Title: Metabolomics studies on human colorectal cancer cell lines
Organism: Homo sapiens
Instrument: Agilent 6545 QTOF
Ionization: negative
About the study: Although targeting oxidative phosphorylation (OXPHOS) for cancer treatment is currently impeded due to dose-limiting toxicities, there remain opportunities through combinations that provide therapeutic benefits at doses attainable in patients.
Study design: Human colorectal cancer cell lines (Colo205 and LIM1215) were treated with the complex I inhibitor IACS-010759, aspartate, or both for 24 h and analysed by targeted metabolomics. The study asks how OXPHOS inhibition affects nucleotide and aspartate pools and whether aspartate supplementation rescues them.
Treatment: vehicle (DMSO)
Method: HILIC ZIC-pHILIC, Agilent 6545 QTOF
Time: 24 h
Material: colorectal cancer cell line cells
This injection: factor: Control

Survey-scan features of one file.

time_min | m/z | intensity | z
2.10 | 744.117 | 5.5e3 | -
2.10 | 1108.158 | 5.4e3 | -
2.10 | 386.072 | 5.3e3 | -
2.10 | 799.633 | 5.3e3 | -
2.10 | 139.019 | 5.0e3 | -
2.10 | 450.092 | 5.0e3 | -
2.10 | 489.738 | 4.9e3 | -
2.10 | 789.147 | 4.5e3 | -
2.10 | 124.988 | 4.5e3 | -
2.10 | 240.999 | 4.5e3 | -
2.10 | 590.086 | 4.1e3 | -
2.10 | 197.010 | 4.1e3 | -
2.10 | 716.112 | 4.1e3 | -
2.10 | 209.046 | 4.0e3 | -
2.10 | 544.427 | 3.9e3 | -
2.10 | 543.586 | 3.8e3 | -
2.10 | 555.112 | 3.6e3 | -
2.10 | 1007.000 | 3.6e3 | -
2.10 | 421.077 | 3.0e3 | -
2.10 | 96.009 | 3.0e3 | -
2.10 | 163.050 | 2.6e3 | -
2.10 | 528.093 | 2.6e3 | -
2.11 | 330.117 | 9.7e3 | -
2.11 | 165.019 | 8.6e3 | -
2.11 | 303.547 | 8.0e3 | -
2.11 | 303.113 | 6.5e3 | -
2.11 | 298.057 | 6.1e3 | -
2.11 | 238.068 | 5.1e3 | -
2.11 | 281.548 | 4.5e3 | -
2.11 | 472.083 | 4.1e3 | -
2.11 | 316.554 | 3.8e3 | -
2.11 | 312.549 | 3.8e3 | -
2.11 | 651.099 | 3.7e3 | -
2.11 | 518.063 | 3.4e3 | -
2.11 | 606.107 | 3.3e3 | -
2.11 | 512.083 | 3.0e3 | -
2.12 | 478.062 | 9.5e3 | -
2.12 | 225.012 | 7.5e3 | -
2.12 | 478.086 | 6.7e3 | -
2.12 | 360.035 | 3.5e3 | -
2.12 | 254.042 | 3.2e3 | -
2.12 | 162.019 | 3.1e3 | -
2.12 | 328.042 | 2.6e3 | -
2.12 | 180.031 | 2.4e3 | -
2.13 | 268.010 | 9.5e3 | -
2.13 | 484.064 | 5.4e3 | -
2.13 | 808.149 | 4.3e3 | -
2.13 | 618.067 | 4.2e3 | -
2.13 | 444.996 | 3.8e3 | -
2.13 | 484.088 | 3.8e3 | -
2.13 | 247.453 | 3.6e3 | -
2.13 | 618.099 | 3.6e3 | -
2.13 | 111.005 | 2.4e3 | -
2.13 | 88.988 | 2.3e3 | -
2.14 | 405.071 | 7.0e3 | -
2.14 | 254.001 | 4.1e3 | -
2.14 | 326.533 | 4.0e3 | -
2.14 | 425.607 | 2.8e3 | -
2.14 | 238.128 | 2.2e3 | -
2.15 | 86.023 | 3.7e3 | -
2.15 | 94.993 | 3.3e3 | -
2.15 | 240.014 | 2.9e3 | -
2.17 | 494.992 | 3.6e3 | -
2.17 | 250.986 | 2.8e3 | -
2.18 | 560.899 | 8.3e3 | -
2.18 | 268.029 | 5.3e3 | -
2.19 | 325.560 | 3.4e3 | -
2.19 | 554.082 | 2.9e3 | -
2.19 | 326.555 | 2.8e3 | -
2.19 | 606.089 | 2.4e3 | -
2.19 | 269.013 | 2.4e3 | -
2.20 | 282.060 | 4.5e3 | -
2.21 | 250.976 | 2.7e3 | -
2.21 | 250.999 | 2.2e3 | -
2.21 | 114.019 | 2.2e3 | -
2.23 | 594.990 | 2.5e3 | -
2.23 | 268.992 | 2.5e3 | -
2.26 | 255.252 | 2.9e3 | -
2.29 | 507.589 | 3.1e3 | -
2.29 | 498.977 | 2.7e3 | -
2.30 | 451.100 | 4.4e3 | -
2.31 | 247.462 | 3.9e3 | -
2.31 | 444.995 | 3.6e3 | -
2.31 | 195.005 | 2.7e3 | -
2.36 | 391.115 | 3.1e3 | -
2.36 | 457.063 | 2.7e3 | -
2.36 | 61.989 | 2.1e3 | -
2.37 | 251.049 | 2.6e3 | -
2.39 | 508.559 | 2.4e3 | -
2.40 | 807.990 | 3.0e3 | -
2.40 | 111.001 | 2.9e3 | -
2.40 | 262.990 | 2.3e3 | -
2.41 | 235.024 | 3.1e3 | -
2.41 | 60.994 | 2.2e3 | -
2.43 | 430.972 | 2.4e3 | -
2.44 | 298.035 | 2.7e3 | -
2.46 | 560.900 | 8.1e3 | -
2.46 | 251.030 | 4.7e3 | -
2.46 | 391.114 | 2.4e3 | -
2.46 | 343.028 | 2.2e3 | -
2.47 | 444.995 | 3.8e3 | -
2.48 | 94.005 | 2.6e3 | -
2.48 | 209.009 | 2.5e3 | -
2.49 | 494.993 | 3.6e3 | -
2.49 | 498.977 | 3.5e3 | -
2.50 | 234.987 | 3.4e3 | -
2.50 | 141.924 | 3.0e3 | -
2.54 | 394.998 | 3.8e3 | -
2.54 | 469.944 | 3.0e3 | -
2.54 | 135.985 | 2.9e3 | -
2.59 | 251.049 | 2.3e3 | -
2.61 | 207.994 | 2.7e3 | -
2.62 | 419.100 | 2.2e3 | -
2.64 | 471.966 | 4.6e3 | -
2.64 | 175.020 | 3.2e3 | -
2.64 | 105.017 | 2.7e3 | -
2.64 | 508.063 | 2.3e3 | -
2.66 | 219.011 | 4.3e3 | -
2.66 | 115.921 | 2.7e3 | -
2.66 | 217.000 | 2.2e3 | -
2.68 | 603.987 | 2.7e3 | -
2.71 | 130.031 | 4.4e3 | -
2.71 | 594.989 | 2.3e3 | -
2.72 | 208.991 | 4.2e3 | -
2.72 | 353.078 | 2.8e3 | -
2.73 | 245.917 | 2.3e3 | -
2.75 | 164.984 | 6.7e3 | -
2.75 | 391.115 | 2.1e3 | -
2.76 | 122.967 | 3.4e3 | -
2.76 | 235.026 | 2.2e3 | -
2.77 | 87.018 | 4.1e3 | -
2.77 | 498.977 | 3.8e3 | -
2.77 | 331.001 | 2.8e3 | -
2.79 | 166.054 | 3.6e3 | -
2.79 | 938.004 | 3.4e3 | -
2.80 | 163.987 | 3.6e3 | -
2.80 | 444.995 | 3.5e3 | -
2.81 | 87.007 | 7.3e3 | -
2.81 | 344.062 | 2.8e3 | -
2.83 | 218.993 | 9.5e3 | -
2.84 | 436.110 | 5.2e3 | -
2.85 | 219.011 | 5.0e3 | -
2.85 | 342.046 | 3.6e3 | -
2.86 | 218.014 | 4.1e3 | -
2.90 | 217.997 | 7.0e3 | -
2.90 | 131.027 | 6.7e3 | -
2.90 | 164.999 | 3.7e3 | -
2.90 | 174.024 | 2.6e3 | -
2.90 | 164.003 | 2.2e3 | -
2.91 | 603.986 | 2.5e3 | -
2.92 | 498.952 | 7.7e3 | -
2.94 | 132.923 | 2.4e3 | -
2.96 | 352.097 | 6.2e3 | -
2.97 | 251.029 | 3.3e3 | -
2.98 | 130.017 | 9.9e3 | -
2.98 | 129.021 | 3.2e3 | -
2.98 | 828.990 | 3.0e3 | -
3.01 | 416.111 | 4.6e3 | -
3.01 | 344.062 | 2.7e3 | -
3.03 | 128.035 | 4.4e3 | -
3.05 | 326.050 | 3.8e3 | -
3.05 | 433.091 | 2.7e3 | -
3.05 | 208.042 | 2.3e3 | -
3.05 | 419.100 | 2.3e3 | -
3.05 | 343.028 | 2.3e3 | -
3.05 | 298.034 | 2.2e3 | -
3.06 | 126.919 | 4.8e3 | -
3.06 | 112.015 | 3.6e3 | -
3.06 | 191.017 | 3.2e3 | -
3.06 | 189.034 | 2.6e3 | -
3.07 | 342.046 | 5.9e3 | 1
3.07 | 373.104 | 4.1e3 | -
3.07 | 190.998 | 2.4e3 | -
3.07 | 165.018 | 2.3e3 | -
3.07 | 262.989 | 2.1e3 | -
3.08 | 235.025 | 3.1e3 | -
3.09 | 188.035 | 2.7e3 | -
3.09 | 298.036 | 2.2e3 | -
3.10 | 794.514 | 5.7e3 | -
3.10 | 907.535 | 3.5e3 | -
3.10 | 330.095 | 2.1e3 | -
3.11 | 902.595 | 3.6e3 | -
3.11 | 977.560 | 2.6e3 | -
3.12 | 890.615 | 8.7e3 | -
3.12 | 810.527 | 7.1e3 | 1
3.12 | 776.495 | 5.1e3 | 1
3.14 | 823.554 | 2.8e3 | -
3.14 | 868.541 | 2.7e3 | -
3.14 | 782.505 | 2.5e3 | -
3.15 | 247.451 | 4.3e3 | -
3.15 | 739.465 | 3.0e3 | -
3.15 | 871.620 | 2.6e3 | -
3.15 | 871.557 | 2.5e3 | -
3.15 | 875.557 | 2.2e3 | -
3.15 | 902.635 | 2.1e3 | -
3.15 | 1171.977 | 2.1e3 | -
3.16 | 780.523 | 8.2e3 | -
3.16 | 444.995 | 5.3e3 | -
3.16 | 843.587 | 4.6e3 | -
3.17 | 849.566 | 4.6e3 | -
3.17 | 796.536 | 4.1e3 | -
3.17 | 813.545 | 4.1e3 | -
3.17 | 797.537 | 4.0e3 | -
3.17 | 295.002 | 3.1e3 | -
3.17 | 832.507 | 2.5e3 | -
3.17 | 223.189 | 2.3e3 | -
3.18 | 595.491 | 2.9e3 | -
3.18 | 666.056 | 2.8e3 | -
3.18 | 873.562 | 2.7e3 | -
3.18 | 876.595 | 2.3e3 | -
3.19 | 535.282 | 9.0e3 | -
3.19 | 913.576 | 6.9e3 | -
3.19 | 867.533 | 5.3e3 | -
3.19 | 489.300 | 4.6e3 | -
3.19 | 802.557 | 4.5e3 | -
3.19 | 661.438 | 4.3e3 | -
3.19 | 685.461 | 4.0e3 | -
3.19 | 892.612 | 3.9e3 | -
3.19 | 250.976 | 3.1e3 | -
3.19 | 901.576 | 2.9e3 | -
3.19 | 893.590 | 2.3e3 | -
3.20 | 694.957 | 6.1e3 | -
3.20 | 759.509 | 3.8e3 | -
3.20 | 881.516 | 3.3e3 | -
3.20 | 567.461 | 3.2e3 | -
3.20 | 994.934 | 3.0e3 | -
3.20 | 686.466 | 2.9e3 | -
3.20 | 572.430 | 2.8e3 | -
3.20 | 877.577 | 2.2e3 | -
3.21 | 909.547 | 9.9e3 | -
3.21 | 869.557 | 6.2e3 | -
3.21 | 838.549 | 5.7e3 | -
3.21 | 466.307 | 3.5e3 | -
3.21 | 439.377 | 3.3e3 | -
3.21 | 717.467 | 3.0e3 | -
3.21 | 784.512 | 2.6e3 | -
3.21 | 799.549 | 2.1e3 | -
3.21 | 644.434 | 2.1e3 | -
3.23 | 857.517 | 6.5e3 | 1
3.23 | 758.496 | 6.4e3 | -
3.23 | 771.516 | 6.4e3 | -
3.23 | 791.483 | 6.1e3 | -
3.23 | 781.558 | 4.6e3 | -
3.23 | 536.286 | 4.1e3 | -
3.23 | 771.556 | 4.0e3 | -
3.23 | 809.517 | 3.7e3 | -
3.23 | 805.507 | 3.0e3 | -
3.23 | 662.440 | 2.1e3 | -
3.24 | 865.498 | 9.5e3 | 1
3.24 | 489.276 | 9.0e3 | 1
3.24 | 812.542 | 8.9e3 | -
3.24 | 475.311 | 7.9e3 | -
3.24 | 891.598 | 5.6e3 | -
3.24 | 494.993 | 5.0e3 | -
3.24 | 719.487 | 4.1e3 | -
3.24 | 699.978 | 3.6e3 | -
3.24 | 800.548 | 2.8e3 | -
3.24 | 817.574 | 2.4e3 | -
3.24 | 803.469 | 2.2e3 | -
3.24 | 893.574 | 2.2e3 | -
3.25 | 870.599 | 6.1e3 | -
3.25 | 910.551 | 6.1e3 | -
3.25 | 411.346 | 3.6e3 | -
3.25 | 875.556 | 3.5e3 | -
3.25 | 685.962 | 3.1e3 | -
3.25 | 1175.769 | 3.0e3 | 1
3.25 | 285.220 | 2.3e3 | -
3.25 | 712.483 | 2.3e3 | -
3.25 | 109.934 | 2.1e3 | -
3.26 | 807.535 | 9.4e3 | -
3.26 | 914.585 | 3.7e3 | -
3.26 | 872.615 | 3.4e3 | -
3.26 | 895.576 | 2.8e3 | -
3.26 | 507.309 | 2.7e3 | -
3.26 | 546.459 | 2.5e3 | -
3.26 | 435.346 | 2.2e3 | -
3.26 | 851.556 | 2.2e3 | -
3.26 | 798.545 | 2.1e3 | -
3.27 | 866.560 | 7.0e3 | -
3.27 | 591.374 | 5.8e3 | -
3.27 | 912.565 | 5.3e3 | -
3.27 | 815.562 | 5.1e3 | -
3.27 | 816.561 | 5.0e3 | -
3.27 | 353.209 | 4.9e3 | -
3.27 | 341.202 | 4.2e3 | -
3.27 | 592.375 | 3.9e3 | -
3.27 | 637.533 | 3.5e3 | -
3.27 | 892.588 | 3.2e3 | -
3.27 | 813.574 | 2.8e3 | -
3.27 | 487.376 | 2.6e3 | -
3.27 | 417.209 | 2.2e3 | -
3.28 | 553.230 | 5.6e3 | -
3.28 | 667.372 | 5.4e3 | -
3.28 | 1191.765 | 5.1e3 | 1
3.28 | 422.228 | 4.3e3 | -
3.28 | 629.230 | 3.8e3 | 1
3.28 | 637.531 | 3.7e3 | -
3.28 | 871.602 | 3.4e3 | -
3.28 | 743.371 | 3.2e3 | -
3.28 | 801.579 | 3.1e3 | -
3.28 | 545.480 | 3.0e3 | -
3.28 | 879.592 | 2.7e3 | -
3.28 | 497.268 | 2.2e3 | -
3.28 | 457.101 | 2.2e3 | -
3.29 | 543.440 | 9.2e3 | -
3.29 | 672.611 | 8.6e3 | -
3.29 | 842.584 | 8.5e3 | 1
3.29 | 533.386 | 7.7e3 | 1
3.29 | 777.571 | 6.3e3 | -
3.29 | 395.244 | 5.7e3 | -
3.29 | 803.558 | 3.6e3 | -
3.29 | 539.521 | 3.1e3 | -
3.29 | 734.500 | 3.1e3 | -
3.29 | 671.611 | 2.7e3 | -
3.29 | 1044.931 | 2.4e3 | -
3.29 | 857.604 | 2.4e3 | -
3.30 | 564.552 | 8.9e3 | -
3.30 | 562.500 | 8.3e3 | 1
3.30 | 222.157 | 5.0e3 | -
3.30 | 770.565 | 4.9e3 | -
3.30 | 917.604 | 4.1e3 | -
3.30 | 609.385 | 4.0e3 | 1
3.30 | 713.490 | 3.5e3 | -
3.30 | 674.488 | 3.3e3 | -
3.30 | 635.486 | 3.2e3 | -
3.30 | 534.486 | 2.9e3 | -
3.30 | 736.513 | 2.8e3 | -
3.30 | 817.550 | 2.8e3 | -
3.30 | 254.241 | 2.6e3 | -
3.30 | 646.450 | 2.3e3 | -
3.30 | 664.521 | 2.2e3 | -
3.32 | 495.268 | 8.9e3 | -
3.32 | 340.225 | 6.4e3 | -
3.32 | 545.454 | 6.0e3 | -
3.32 | 564.578 | 4.7e3 | -
3.32 | 632.620 | 3.6e3 | -
3.32 | 894.583 | 3.3e3 | -
3.32 | 571.242 | 3.2e3 | -
3.32 | 534.559 | 3.1e3 | -
3.32 | 554.233 | 3.1e3 | -
3.32 | 620.595 | 3.0e3 | -
3.32 | 508.471 | 3.0e3 | -
3.32 | 609.503 | 2.8e3 | -
3.32 | 381.240 | 2.6e3 | -
3.32 | 725.359 | 2.6e3 | -
3.33 | 659.506 | 9.3e3 | 1
3.33 | 535.545 | 8.0e3 | -
3.33 | 802.561 | 6.2e3 | 1
3.33 | 291.159 | 5.6e3 | -
3.33 | 868.564 | 5.4e3 | -
3.33 | 309.219 | 4.9e3 | -
3.33 | 875.611 | 4.6e3 | -
3.33 | 599.502 | 4.4e3 | -
3.33 | 880.603 | 4.1e3 | 1
3.33 | 433.138 | 3.9e3 | -
3.33 | 674.479 | 3.6e3 | -
3.33 | 471.381 | 2.9e3 | -
3.33 | 660.625 | 2.8e3 | -
3.33 | 370.298 | 2.7e3 | -
3.33 | 650.636 | 2.7e3 | -
3.33 | 611.521 | 2.4e3 | -
3.33 | 630.615 | 2.2e3 | -
3.33 | 687.215 | 2.2e3 | -
3.33 | 599.356 | 2.1e3 | -
3.34 | 326.206 | 8.1e3 | -
3.34 | 713.551 | 8.0e3 | -
3.34 | 591.581 | 7.7e3 | -
3.34 | 728.549 | 7.4e3 | -
3.34 | 753.549 | 7.1e3 | 1
3.34 | 183.012 | 5.2e3 | -
3.34 | 739.563 | 4.6e3 | 1
3.34 | 709.606 | 4.2e3 | 1
3.34 | 591.610 | 4.0e3 | -
3.34 | 668.374 | 3.4e3 | -
3.34 | 553.257 | 3.1e3 | -
3.34 | 309.300 | 2.7e3 | -
3.34 | 674.510 | 2.7e3 | -
3.34 | 183.028 | 2.7e3 | -
3.34 | 657.482 | 2.6e3 | -
3.34 | 896.587 | 2.3e3 | -
3.35 | 781.575 | 8.5e3 | -
3.35 | 131.008 | 5.5e3 | -
3.35 | 644.596 | 4.9e3 | 1
3.35 | 673.616 | 4.7e3 | -
3.35 | 740.518 | 4.7e3 | -
3.35 | 689.492 | 4.5e3 | 1
3.35 | 339.325 | 4.2e3 | -
3.35 | 856.601 | 4.0e3 | -
3.35 | 828.572 | 3.9e3 | 1
3.35 | 663.517 | 3.8e3 | -
3.35 | 853.576 | 3.7e3 | -
3.35 | 756.565 | 3.6e3 | -
3.35 | 687.533 | 3.6e3 | -
3.35 | 739.503 | 3.6e3 | -
3.35 | 432.279 | 3.2e3 | -
3.35 | 96.960 | 2.8e3 | -
3.35 | 840.550 | 2.3e3 | -
3.36 | 649.630 | 7.7e3 | -
3.36 | 768.547 | 6.9e3 | -
3.36 | 437.257 | 6.1e3 | -
